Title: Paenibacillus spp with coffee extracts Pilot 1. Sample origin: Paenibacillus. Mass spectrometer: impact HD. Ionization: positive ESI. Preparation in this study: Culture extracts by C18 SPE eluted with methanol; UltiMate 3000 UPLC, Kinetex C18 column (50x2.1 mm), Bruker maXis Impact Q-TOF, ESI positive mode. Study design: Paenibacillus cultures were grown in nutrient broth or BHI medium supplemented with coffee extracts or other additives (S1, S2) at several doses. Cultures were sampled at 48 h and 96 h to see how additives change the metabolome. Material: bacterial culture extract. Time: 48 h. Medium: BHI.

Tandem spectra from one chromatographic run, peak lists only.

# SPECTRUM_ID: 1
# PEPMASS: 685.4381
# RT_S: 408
214.9485 (19)
421.1260 (19)
519.2568 (18)
632.4272 (17)
654.4473 (30)
654.9404 (25)
655.4456 (19)
683.4619 (539)
683.7691 (19)
685.4366 (1000)

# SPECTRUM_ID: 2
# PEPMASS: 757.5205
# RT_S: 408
413.2578 (6)
632.4291 (5)
727.4869 (10)
727.9908 (6)
754.4696 (9)
757.5204 (1000)

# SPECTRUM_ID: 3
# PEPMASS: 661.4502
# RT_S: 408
157.0949 (7)
632.4274 (229)
632.9299 (143)
633.4317 (38)
633.9340 (11)
658.7648 (19)
659.1047 (7)
659.4229 (10)
659.4803 (8)
661.4503 (1000)

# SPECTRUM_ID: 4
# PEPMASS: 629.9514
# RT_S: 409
99.0467 (382)
157.0971 (922)
215.1438 (339)
371.2256 (238)
611.4031 (1000)
611.9080 (914)
626.4223 (221)
626.9308 (209)
627.3608 (195)
627.4270 (278)

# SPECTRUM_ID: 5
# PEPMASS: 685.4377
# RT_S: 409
519.2589 (15)
632.4227 (15)
654.4514 (13)
661.4451 (20)
661.9535 (14)
662.4479 (15)
682.7741 (16)
683.4636 (720)
683.7811 (26)
685.4367 (1000)

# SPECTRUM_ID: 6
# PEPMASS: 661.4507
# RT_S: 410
157.0958 (5)
495.2613 (6)
632.4271 (75)
632.9298 (42)
633.4304 (9)
640.4270 (6)
640.9333 (5)
658.7697 (9)
659.1032 (8)
661.4510 (1000)

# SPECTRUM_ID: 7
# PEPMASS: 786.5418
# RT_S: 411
661.9472 (10)
705.4835 (11)
749.5115 (10)
756.5121 (21)
757.0193 (11)
757.5206 (172)
758.0228 (103)
758.5228 (43)
761.1703 (11)
786.5421 (1000)

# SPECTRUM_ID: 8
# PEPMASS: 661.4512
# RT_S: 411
157.0974 (5)
632.4277 (11)
632.9291 (7)
640.4255 (9)
658.7703 (5)
661.4509 (1000)

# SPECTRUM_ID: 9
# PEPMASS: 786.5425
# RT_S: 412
117.0590 (10)
661.4485 (22)
661.9501 (8)
756.5099 (11)
757.0126 (13)
757.5195 (72)
758.0232 (62)
758.5221 (30)
760.8351 (9)
786.5412 (1000)

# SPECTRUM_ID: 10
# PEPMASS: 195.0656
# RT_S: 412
81.0059 (33)
83.0223 (89)
109.0060 (98)
110.0387 (265)
111.0257 (35)
123.0132 (112)
124.0825 (24)
138.0380 (1000)
139.0390 (36)
195.0655 (222)

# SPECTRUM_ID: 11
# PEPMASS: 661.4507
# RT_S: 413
640.4304 (7)
661.4506 (1000)

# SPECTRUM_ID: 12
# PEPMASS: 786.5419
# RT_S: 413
661.4503 (10)
661.9471 (12)
756.5121 (6)
757.0167 (10)
757.5171 (30)
758.0207 (16)
758.5213 (6)
760.8500 (6)
761.5103 (7)
786.5417 (1000)

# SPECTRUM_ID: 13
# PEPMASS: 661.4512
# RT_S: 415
640.4289 (6)
661.4507 (1000)

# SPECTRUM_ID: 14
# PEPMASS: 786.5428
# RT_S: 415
117.0603 (6)
661.4473 (13)
661.9494 (7)
756.5167 (7)
757.0109 (6)
757.5227 (7)
761.1782 (6)
786.5419 (1000)

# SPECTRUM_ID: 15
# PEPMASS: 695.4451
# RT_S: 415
661.4503 (1000)
661.9524 (862)
662.4543 (376)
662.9525 (143)
663.4547 (39)
691.4763 (31)
691.9735 (98)
692.4721 (33)
692.7819 (16)
693.4606 (28)

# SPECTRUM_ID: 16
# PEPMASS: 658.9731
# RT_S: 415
80.9954 (240)
99.0455 (287)
157.0960 (987)
215.1439 (279)
520.2603 (326)
640.4272 (1000)
640.9329 (528)
655.4492 (528)
655.9546 (359)
656.4515 (383)

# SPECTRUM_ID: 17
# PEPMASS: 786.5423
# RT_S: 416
175.1077 (8)
661.4479 (8)
661.9549 (5)
749.5062 (7)
756.5106 (9)
757.0131 (5)
786.5419 (1000)

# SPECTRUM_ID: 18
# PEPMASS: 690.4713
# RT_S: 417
157.0952 (9)
661.4497 (206)
661.9523 (119)
662.4515 (39)
686.4412 (7)
687.4453 (38)
688.1193 (18)
688.4526 (20)
688.7853 (8)
690.4721 (1000)

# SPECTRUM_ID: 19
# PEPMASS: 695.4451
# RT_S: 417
661.4503 (1000)
661.9518 (726)
662.4543 (349)
662.9532 (92)
690.9791 (35)
691.4754 (118)
691.9783 (374)
692.4747 (130)
692.9835 (41)
693.4585 (27)

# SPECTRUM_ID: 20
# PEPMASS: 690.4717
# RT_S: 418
157.0948 (9)
661.4506 (97)
661.9523 (55)
662.4520 (13)
686.4400 (7)
687.4432 (29)
688.1216 (12)
688.4540 (24)
688.7873 (8)
690.4720 (1000)

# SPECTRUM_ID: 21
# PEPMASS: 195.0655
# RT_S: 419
69.0050 (44)
83.0253 (62)
91.0182 (38)
110.0398 (311)
123.0124 (172)
138.0372 (1000)
139.0411 (71)
195.0654 (251)

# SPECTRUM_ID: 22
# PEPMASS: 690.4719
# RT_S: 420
157.0966 (6)
661.4496 (24)
661.9496 (9)
687.4474 (19)
688.1200 (9)
688.4536 (14)
688.7909 (8)
690.4716 (1000)

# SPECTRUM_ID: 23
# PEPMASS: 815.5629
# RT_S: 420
690.4683 (20)
690.9727 (13)
691.4684 (12)
785.5295 (27)
786.0405 (11)
786.5421 (96)
787.0411 (68)
787.5422 (24)
795.8548 (8)
815.5627 (1000)

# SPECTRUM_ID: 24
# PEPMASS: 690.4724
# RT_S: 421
687.4460 (12)
688.1191 (5)
688.4523 (8)
690.4717 (1000)

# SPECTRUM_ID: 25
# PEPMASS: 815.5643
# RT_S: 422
117.0597 (10)
690.4737 (16)
690.9738 (13)
691.4750 (11)
785.5385 (14)
786.0361 (9)
786.5385 (35)
787.0434 (22)
787.5389 (8)
815.5628 (1000)

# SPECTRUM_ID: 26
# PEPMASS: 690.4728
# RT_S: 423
157.0961 (6)
687.4456 (10)
690.4720 (1000)

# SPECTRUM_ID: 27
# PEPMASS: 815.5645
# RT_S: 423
175.1077 (7)
233.1538 (6)
690.4702 (11)
690.9708 (10)
785.5331 (8)
786.0358 (6)
786.5465 (14)
787.0435 (11)
812.1769 (5)
815.5635 (1000)

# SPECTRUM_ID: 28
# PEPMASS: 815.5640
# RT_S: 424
117.0595 (10)
175.1079 (7)
690.4760 (11)
690.9765 (10)
691.4744 (5)
778.5287 (5)
785.5336 (7)
786.0321 (8)
786.5404 (5)
815.5624 (1000)

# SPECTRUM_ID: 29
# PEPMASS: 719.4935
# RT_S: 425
157.0949 (10)
690.4725 (209)
690.9719 (143)
691.4766 (42)
691.9781 (12)
716.8097 (53)
717.1434 (44)
717.4819 (36)
717.8105 (13)
719.4933 (1000)

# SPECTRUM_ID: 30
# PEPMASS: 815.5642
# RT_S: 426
117.0601 (8)
233.1549 (6)
690.9759 (6)
778.5356 (7)
785.5289 (6)
786.0358 (6)
815.5635 (1000)
